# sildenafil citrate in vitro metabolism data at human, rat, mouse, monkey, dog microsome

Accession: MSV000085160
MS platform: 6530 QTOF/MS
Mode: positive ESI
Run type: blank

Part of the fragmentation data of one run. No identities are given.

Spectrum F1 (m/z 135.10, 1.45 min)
101.94 = 12%
103.75 = 9%
104.05 = 24%
111.16 = 8%
111.72 = 9%
114.19 = 11%
120.08 = 48%
121.42 = 8%
121.59 = 9%
122.09 = 100%
122.22 = 11%
125.02 = 27%
126.50 = 8%

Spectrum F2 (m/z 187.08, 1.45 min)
100.96 = 100%
101.10 = 5%
102.96 = 16%
103.00 = 6%
103.95 = 38%
115.78 = 6%
122.06 = 49%
124.94 = 15%
124.97 = 5%
128.87 = 23%
132.15 = 8%
133.07 = 29%
144.28 = 5%
154.91 = 49%
160.92 = 50%
162.92 = 29%
167.53 = 8%
170.95 = 12%
178.93 = 30%
184.90 = 20%

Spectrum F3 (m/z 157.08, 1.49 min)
100.96 = 16%
102.96 = 42%
108.31 = 8%
118.58 = 7%
118.92 = 100%
121.94 = 8%
124.00 = 9%
128.06 = 30%
128.49 = 9%
138.41 = 7%
146.54 = 9%

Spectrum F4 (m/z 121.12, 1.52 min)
100.25 = 6%
106.06 = 100%
107.07 = 21%

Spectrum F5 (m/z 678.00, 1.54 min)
134.99 = 31%
136.05 = 13%
136.94 = 10%
145.05 = 8%
176.01 = 6%
177.00 = 9%
212.85 = 9%
214.94 = 7%
215.08 = 15%
216.91 = 39%
232.08 = 10%
250.10 = 6%
250.97 = 8%
252.03 = 9%
276.85 = 8%
294.91 = 6%
296.92 = 7%
312.05 = 31%
312.93 = 26%
330.06 = 100%
330.94 = 61%
331.08 = 9%
332.95 = 10%
333.94 = 10%
350.00 = 20%
368.02 = 14%
410.91 = 24%
447.99 = 11%

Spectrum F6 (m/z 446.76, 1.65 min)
156.88 = 5%
174.89 = 12%
212.79 = 4%
212.85 = 100%
213.20 = 5%
213.38 = 2%
213.78 = 5%
214.85 = 17%
414.93 = 3%

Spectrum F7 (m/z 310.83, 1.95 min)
100.14 = 8%
114.30 = 11%
120.76 = 9%
124.07 = 11%
126.88 = 7%
127.69 = 7%
133.90 = 49%
139.08 = 10%
143.09 = 8%
151.71 = 8%
199.87 = 7%
201.28 = 8%
202.90 = 8%
207.36 = 7%
212.85 = 100%
228.97 = 7%
231.35 = 7%
240.45 = 8%
244.47 = 7%
256.81 = 12%
263.89 = 7%
272.35 = 8%
295.15 = 14%
299.69 = 7%
308.01 = 7%

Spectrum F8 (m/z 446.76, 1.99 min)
174.89 = 12%
212.85 = 100%
213.40 = 2%
214.85 = 26%
234.84 = 3%
354.76 = 3%

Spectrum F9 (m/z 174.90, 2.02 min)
112.20 = 17%
124.44 = 14%
138.54 = 100%
138.58 = 14%
141.50 = 13%
146.74 = 14%
147.17 = 33%
163.33 = 33%
166.07 = 15%

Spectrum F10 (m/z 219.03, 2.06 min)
102.94 = 72%
103.01 = 100%
103.13 = 11%
104.41 = 8%
104.94 = 36%
112.45 = 9%
114.47 = 8%
133.80 = 12%
141.44 = 8%
142.32 = 8%
179.31 = 7%
209.11 = 12%
213.34 = 10%

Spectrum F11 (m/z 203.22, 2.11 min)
100.99 = 11%
102.94 = 17%
103.05 = 6%
110.70 = 3%
111.73 = 2%
112.11 = 100%
112.19 = 3%
112.56 = 2%
112.78 = 2%
113.11 = 4%
117.06 = 7%
120.95 = 3%
127.97 = 5%
143.02 = 5%
144.02 = 3%
147.32 = 2%
159.41 = 3%
169.93 = 2%

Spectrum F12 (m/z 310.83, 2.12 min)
104.94 = 42%
108.96 = 39%
118.92 = 43%
120.95 = 52%
124.04 = 14%
129.07 = 36%
129.12 = 12%
135.40 = 9%
136.93 = 100%
137.08 = 11%
137.53 = 9%
138.89 = 39%
152.91 = 15%
157.86 = 13%
158.80 = 10%
167.54 = 23%
182.90 = 49%
189.94 = 8%
197.90 = 21%
202.90 = 81%
204.23 = 18%
212.85 = 9%
213.85 = 13%
220.92 = 20%
227.69 = 9%
287.56 = 10%
290.09 = 12%
304.20 = 13%

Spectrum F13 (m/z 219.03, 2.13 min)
101.02 = 19%
102.94 = 100%
103.00 = 3%
103.07 = 3%
103.10 = 2%
103.39 = 3%
103.94 = 10%
104.94 = 9%
108.55 = 4%
118.05 = 17%
124.94 = 2%
129.91 = 3%
135.05 = 3%
142.98 = 6%
143.97 = 8%
147.10 = 6%
155.26 = 2%
160.99 = 3%
199.08 = 2%
205.04 = 3%

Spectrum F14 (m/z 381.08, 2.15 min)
120.95 = 11%
122.95 = 13%
136.94 = 7%
146.97 = 13%
162.97 = 17%
180.97 = 19%
184.91 = 34%
185.44 = 15%
192.11 = 27%
192.97 = 11%
199.11 = 9%
200.91 = 8%
201.92 = 14%
202.91 = 100%
213.86 = 12%
220.92 = 73%
222.99 = 19%
239.64 = 7%
242.89 = 21%
260.90 = 16%
304.84 = 13%
305.14 = 8%
305.62 = 9%
305.86 = 10%
322.86 = 16%
344.86 = 17%
362.85 = 8%
373.70 = 8%

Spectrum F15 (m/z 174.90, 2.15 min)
101.63 = 7%
102.00 = 7%
108.24 = 9%
111.75 = 12%
111.81 = 8%
119.13 = 8%
119.21 = 7%
122.95 = 100%
123.00 = 8%
125.94 = 9%
138.39 = 15%
138.56 = 12%
139.01 = 9%
145.62 = 7%
152.01 = 7%
155.59 = 10%
169.18 = 10%
170.17 = 7%

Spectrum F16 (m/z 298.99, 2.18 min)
102.94 = 43%
103.95 = 19%
104.94 = 11%
111.95 = 9%
120.95 = 100%
121.95 = 8%
122.95 = 27%
124.92 = 7%
124.95 = 6%
125.91 = 8%
127.93 = 3%
150.95 = 5%
161.98 = 4%
162.96 = 4%
163.92 = 5%
165.94 = 3%
167.93 = 5%
180.96 = 16%
182.91 = 73%
183.92 = 8%
184.89 = 4%
200.92 = 13%
201.92 = 6%
202.91 = 30%
203.90 = 5%
210.18 = 6%
220.93 = 14%
260.90 = 9%

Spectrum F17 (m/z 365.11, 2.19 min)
120.34 = 26%
120.96 = 50%
122.95 = 18%
126.07 = 21%
146.99 = 9%
148.91 = 9%
177.00 = 15%
182.91 = 24%
184.90 = 21%
194.01 = 10%
200.91 = 28%
202.91 = 48%
203.05 = 16%
204.90 = 10%
207.97 = 12%
211.87 = 39%
213.87 = 11%
220.92 = 100%
222.92 = 11%
229.99 = 11%
230.91 = 20%
243.88 = 17%
244.88 = 10%
245.88 = 15%
246.88 = 10%
262.90 = 11%
282.87 = 15%
337.80 = 14%

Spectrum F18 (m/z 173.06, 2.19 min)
102.94 = 100%
104.95 = 9%
106.01 = 4%
107.31 = 6%
109.50 = 4%
115.33 = 4%
116.99 = 4%
118.91 = 22%
129.32 = 4%
130.91 = 12%
131.16 = 4%
144.39 = 7%
154.91 = 6%
162.09 = 6%
162.14 = 4%
165.28 = 4%

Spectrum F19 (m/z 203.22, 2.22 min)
100.99 = 18%
102.94 = 100%
103.01 = 19%
103.94 = 20%
104.94 = 8%
105.07 = 24%
112.11 = 60%
115.05 = 49%
116.06 = 8%
118.20 = 3%
118.91 = 21%
119.06 = 5%
120.69 = 3%
120.96 = 17%
121.95 = 8%
122.95 = 17%
127.97 = 6%
129.68 = 3%
135.01 = 4%
140.05 = 7%
142.92 = 24%
143.07 = 22%
143.13 = 3%
143.18 = 4%
143.93 = 11%
143.97 = 3%
144.92 = 14%
145.84 = 3%

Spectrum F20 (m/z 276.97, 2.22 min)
102.94 = 100%
103.94 = 25%
104.94 = 7%
105.00 = 6%
111.95 = 7%
118.92 = 15%
119.94 = 6%
120.95 = 90%
122.94 = 8%
133.89 = 3%
136.89 = 5%
136.93 = 6%
138.89 = 4%
142.92 = 3%
142.98 = 11%
152.90 = 3%
154.90 = 16%
160.99 = 24%
165.93 = 5%
171.90 = 5%
179.38 = 4%
180.95 = 9%
181.97 = 3%
182.91 = 31%
184.90 = 18%
200.92 = 14%
202.91 = 13%
220.93 = 4%

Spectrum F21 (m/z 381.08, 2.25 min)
108.04 = 15%
110.08 = 22%
120.95 = 14%
123.06 = 11%
136.06 = 13%
150.05 = 30%
157.08 = 13%
172.93 = 16%
184.90 = 11%
194.96 = 10%
196.40 = 11%
200.92 = 21%
202.46 = 15%
202.91 = 88%
204.06 = 11%
220.92 = 90%
223.89 = 25%
224.87 = 15%
233.87 = 11%
242.89 = 18%
260.90 = 26%
272.88 = 12%
282.87 = 28%
304.85 = 63%
306.83 = 12%
322.86 = 100%
324.85 = 33%
360.83 = 16%

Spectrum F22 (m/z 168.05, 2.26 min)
102.94 = 100%
103.01 = 19%
103.06 = 4%
104.94 = 56%
105.32 = 10%
105.91 = 7%
113.49 = 5%
114.23 = 4%
119.47 = 8%
121.20 = 6%
127.88 = 4%
129.02 = 18%
131.53 = 5%
136.95 = 5%
142.92 = 31%
144.43 = 5%
147.12 = 4%
158.02 = 12%
158.05 = 5%

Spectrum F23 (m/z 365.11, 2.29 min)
102.94 = 9%
129.02 = 9%
136.06 = 18%
148.02 = 7%
167.08 = 10%
180.97 = 18%
199.88 = 7%
200.92 = 47%
202.91 = 100%
204.92 = 7%
213.89 = 21%
218.94 = 6%
220.88 = 19%
220.92 = 83%
222.89 = 16%
223.89 = 8%
224.88 = 7%
229.86 = 7%
234.88 = 8%
242.89 = 20%
244.90 = 12%
249.39 = 13%
260.90 = 12%
264.89 = 11%
270.90 = 17%
280.86 = 8%
287.89 = 10%
319.39 = 15%

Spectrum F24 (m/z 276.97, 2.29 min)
100.99 = 7%
102.94 = 71%
103.01 = 4%
103.06 = 7%
103.95 = 5%
115.96 = 3%
118.92 = 11%
120.95 = 100%
121.95 = 7%
122.95 = 4%
124.94 = 3%
127.93 = 7%
132.94 = 7%
134.89 = 4%
136.89 = 19%
136.93 = 5%
142.98 = 12%
146.94 = 4%
154.90 = 9%
160.98 = 15%
165.93 = 3%
170.91 = 4%
171.95 = 4%
173.87 = 4%
177.92 = 4%
182.91 = 12%
184.90 = 10%
202.91 = 13%

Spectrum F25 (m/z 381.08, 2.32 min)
120.96 = 17%
136.06 = 46%
162.96 = 11%
170.90 = 13%
176.90 = 11%
184.90 = 11%
201.93 = 10%
202.91 = 100%
202.97 = 11%
204.97 = 17%
220.92 = 73%
230.88 = 12%
242.88 = 37%
244.90 = 19%
252.86 = 29%
253.89 = 26%
260.91 = 20%
262.90 = 14%
264.89 = 12%
286.89 = 17%
304.85 = 66%
305.85 = 10%
308.85 = 13%
314.95 = 13%
322.86 = 73%
323.87 = 16%
324.84 = 21%
348.84 = 11%

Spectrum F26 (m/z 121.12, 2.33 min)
102.15 = 8%
102.94 = 100%
103.07 = 2%
103.69 = 2%
103.95 = 18%
104.94 = 8%
105.06 = 3%
106.06 = 21%
107.08 = 17%
117.88 = 3%
119.29 = 3%

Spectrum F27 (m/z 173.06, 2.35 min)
100.05 = 10%
102.94 = 100%
103.99 = 10%
104.94 = 38%
115.59 = 10%
120.95 = 38%
126.76 = 10%
130.06 = 39%
131.61 = 10%
155.32 = 11%
158.24 = 10%
168.74 = 12%
169.66 = 10%

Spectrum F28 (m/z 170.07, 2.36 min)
102.94 = 100%
103.33 = 5%
104.11 = 4%
104.55 = 5%
104.79 = 5%
108.64 = 5%
114.12 = 5%
116.07 = 13%
133.90 = 15%
142.92 = 57%
149.22 = 4%
162.78 = 5%

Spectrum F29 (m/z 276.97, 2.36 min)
102.94 = 73%
103.01 = 15%
103.05 = 6%
103.95 = 12%
118.92 = 14%
120.95 = 100%
121.95 = 3%
122.95 = 5%
124.96 = 4%
134.90 = 4%
136.89 = 28%
136.93 = 10%
138.89 = 6%
142.97 = 4%
144.95 = 4%
153.91 = 4%
154.90 = 14%
156.90 = 5%
160.98 = 8%
163.42 = 4%
165.94 = 7%
166.93 = 3%
179.38 = 5%
182.91 = 22%
184.89 = 14%
202.91 = 13%
220.94 = 4%
244.89 = 3%

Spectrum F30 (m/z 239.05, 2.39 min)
102.94 = 100%
103.94 = 5%
104.94 = 23%
106.99 = 3%
107.93 = 3%
107.96 = 3%
108.96 = 2%
109.03 = 3%
111.95 = 4%
112.45 = 4%
118.92 = 4%
119.94 = 4%
120.95 = 15%
121.95 = 7%
122.95 = 10%
123.00 = 5%
133.44 = 2%
138.89 = 9%
140.89 = 2%
142.98 = 6%
143.97 = 3%
165.93 = 12%
178.86 = 5%
180.96 = 3%
222.89 = 3%
223.89 = 3%

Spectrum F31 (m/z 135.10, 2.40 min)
102.94 = 100%
103.06 = 3%
104.06 = 3%
104.94 = 46%
106.07 = 10%
118.07 = 18%
118.92 = 3%
119.04 = 13%
120.08 = 12%
122.11 = 6%
134.89 = 17%
134.96 = 3%
135.03 = 4%

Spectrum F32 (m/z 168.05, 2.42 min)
100.99 = 22%
102.94 = 100%
104.94 = 65%
105.07 = 3%
106.49 = 3%
106.69 = 3%
119.60 = 3%
120.96 = 3%
139.48 = 6%
144.91 = 5%
145.91 = 7%
154.26 = 3%

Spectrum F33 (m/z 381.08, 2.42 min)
120.95 = 13%
136.06 = 13%
162.96 = 15%
174.96 = 12%
184.92 = 15%
198.95 = 14%
200.92 = 12%
202.91 = 100%
204.89 = 13%
212.89 = 12%
213.90 = 11%
220.92 = 87%
222.89 = 15%
223.89 = 11%
234.90 = 11%
242.89 = 22%
243.88 = 18%
253.87 = 17%
254.87 = 26%
262.89 = 32%
263.87 = 14%
280.33 = 12%
304.85 = 45%
320.85 = 11%
322.86 = 55%
323.86 = 17%
324.87 = 30%
340.87 = 13%

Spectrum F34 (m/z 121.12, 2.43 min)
102.94 = 100%
103.07 = 2%
103.67 = 2%
103.94 = 9%
104.30 = 2%
104.94 = 2%
105.43 = 3%
106.06 = 50%
107.07 = 22%
107.10 = 3%
121.08 = 9%

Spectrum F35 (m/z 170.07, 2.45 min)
100.95 = 7%
102.94 = 100%
103.94 = 12%
109.16 = 8%
111.27 = 12%
111.35 = 5%
125.26 = 5%
126.92 = 15%
127.05 = 18%
127.28 = 6%
128.92 = 5%
135.79 = 4%
136.93 = 21%
138.89 = 5%
160.77 = 6%
163.54 = 6%

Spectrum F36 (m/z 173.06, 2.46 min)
100.99 = 8%
101.00 = 6%
102.94 = 53%
103.08 = 6%
103.34 = 9%
103.78 = 12%
103.94 = 100%
104.31 = 6%
106.07 = 5%
106.35 = 7%
108.99 = 6%
112.33 = 4%
112.68 = 4%
114.25 = 4%
120.95 = 35%
123.80 = 4%
125.52 = 4%
126.93 = 7%
128.13 = 4%
131.05 = 13%
132.90 = 11%
136.89 = 41%
142.92 = 15%
143.96 = 15%

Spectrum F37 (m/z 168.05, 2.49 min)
101.07 = 3%
102.94 = 100%
103.06 = 2%
104.94 = 4%
105.73 = 3%
106.09 = 2%
111.13 = 2%
118.92 = 6%
121.85 = 3%
123.97 = 14%
131.10 = 3%
131.95 = 13%
146.51 = 3%
153.92 = 3%

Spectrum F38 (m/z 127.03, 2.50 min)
102.94 = 100%
103.06 = 64%
111.06 = 8%
111.16 = 8%
112.10 = 30%

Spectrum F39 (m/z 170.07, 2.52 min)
102.94 = 100%
104.96 = 57%
118.91 = 11%
120.20 = 6%
126.93 = 10%
128.87 = 8%
129.74 = 7%
134.43 = 7%
138.23 = 6%
139.84 = 7%
142.93 = 7%
143.00 = 7%
143.93 = 32%
157.38 = 7%
164.57 = 7%
169.82 = 7%

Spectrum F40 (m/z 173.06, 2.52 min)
102.94 = 100%
103.49 = 4%
103.60 = 3%
103.87 = 4%
103.95 = 9%
104.73 = 3%
104.94 = 37%
109.96 = 7%
110.06 = 22%
133.05 = 8%
133.89 = 38%
134.17 = 4%
134.37 = 4%
134.89 = 14%
139.57 = 3%
142.93 = 4%
143.25 = 3%
144.72 = 10%
146.01 = 3%
149.00 = 3%
156.65 = 3%

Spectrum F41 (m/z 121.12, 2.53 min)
102.94 = 100%
103.22 = 3%
103.94 = 21%
104.04 = 4%
106.07 = 46%
107.08 = 5%
121.09 = 9%

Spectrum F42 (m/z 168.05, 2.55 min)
100.95 = 38%
100.98 = 6%
102.94 = 100%
103.00 = 15%
103.06 = 7%
103.94 = 19%
104.18 = 5%
113.89 = 5%
118.92 = 29%
118.97 = 6%
122.53 = 5%
131.95 = 17%
146.54 = 6%
161.81 = 6%

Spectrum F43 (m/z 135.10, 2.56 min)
101.02 = 11%
102.94 = 100%
103.13 = 5%
107.05 = 5%
110.91 = 5%
111.70 = 5%
114.48 = 5%
119.30 = 4%
124.85 = 10%

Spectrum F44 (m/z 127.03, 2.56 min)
102.07 = 59%
102.84 = 70%
112.96 = 80%
119.10 = 100%
119.20 = 90%
122.15 = 63%
124.89 = 74%

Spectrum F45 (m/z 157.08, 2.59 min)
102.94 = 100%
103.01 = 3%
103.07 = 4%
104.20 = 7%
106.95 = 19%
107.22 = 6%
115.05 = 36%
116.67 = 7%
116.98 = 4%
118.92 = 28%
119.21 = 4%
120.95 = 5%
122.64 = 3%
132.53 = 5%
133.02 = 14%
137.33 = 3%
140.69 = 3%

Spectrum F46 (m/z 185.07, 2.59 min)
100.96 = 24%
101.02 = 10%
102.94 = 100%
103.00 = 3%
103.95 = 14%
104.02 = 7%
104.11 = 2%
104.24 = 2%
104.94 = 13%
118.92 = 24%
120.95 = 26%
126.93 = 7%
130.92 = 7%
134.37 = 3%
136.07 = 2%
142.92 = 10%
143.92 = 3%
144.97 = 6%
146.92 = 4%
160.98 = 3%
162.93 = 5%
163.92 = 2%
174.88 = 8%

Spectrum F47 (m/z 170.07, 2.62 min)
101.94 = 4%
102.94 = 100%
103.06 = 3%
103.58 = 7%
104.94 = 26%
121.60 = 3%
122.54 = 3%
126.92 = 9%
134.89 = 3%
143.23 = 3%
143.97 = 4%
144.00 = 3%
157.01 = 2%
158.89 = 10%
170.09 = 2%

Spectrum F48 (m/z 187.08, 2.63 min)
100.95 = 6%
101.99 = 22%
102.67 = 4%
102.94 = 100%
103.01 = 17%
103.94 = 26%
103.99 = 2%
104.94 = 40%
105.01 = 3%
105.28 = 5%
118.92 = 6%
119.04 = 8%
119.07 = 3%
119.30 = 3%
123.98 = 9%
133.05 = 3%
136.49 = 2%
142.26 = 2%
143.92 = 16%
143.97 = 4%
144.93 = 3%
145.92 = 15%
153.06 = 5%
162.48 = 2%
164.92 = 5%
168.90 = 3%
182.91 = 6%

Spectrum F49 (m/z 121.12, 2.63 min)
101.76 = 2%
102.94 = 100%
103.05 = 5%
103.26 = 2%
104.94 = 49%
104.98 = 4%
105.07 = 3%
106.07 = 60%
107.05 = 36%

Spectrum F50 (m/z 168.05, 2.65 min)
100.96 = 10%
102.94 = 100%
102.97 = 20%
103.15 = 25%
103.19 = 14%
103.65 = 15%
103.89 = 14%
103.94 = 56%
104.56 = 13%
109.05 = 13%
118.40 = 8%
118.92 = 26%
120.96 = 44%
122.06 = 12%
131.58 = 8%
142.92 = 20%
146.21 = 10%
158.91 = 51%

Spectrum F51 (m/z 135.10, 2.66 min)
102.94 = 100%
103.06 = 15%
103.13 = 8%
103.19 = 9%
123.39 = 5%
125.29 = 5%
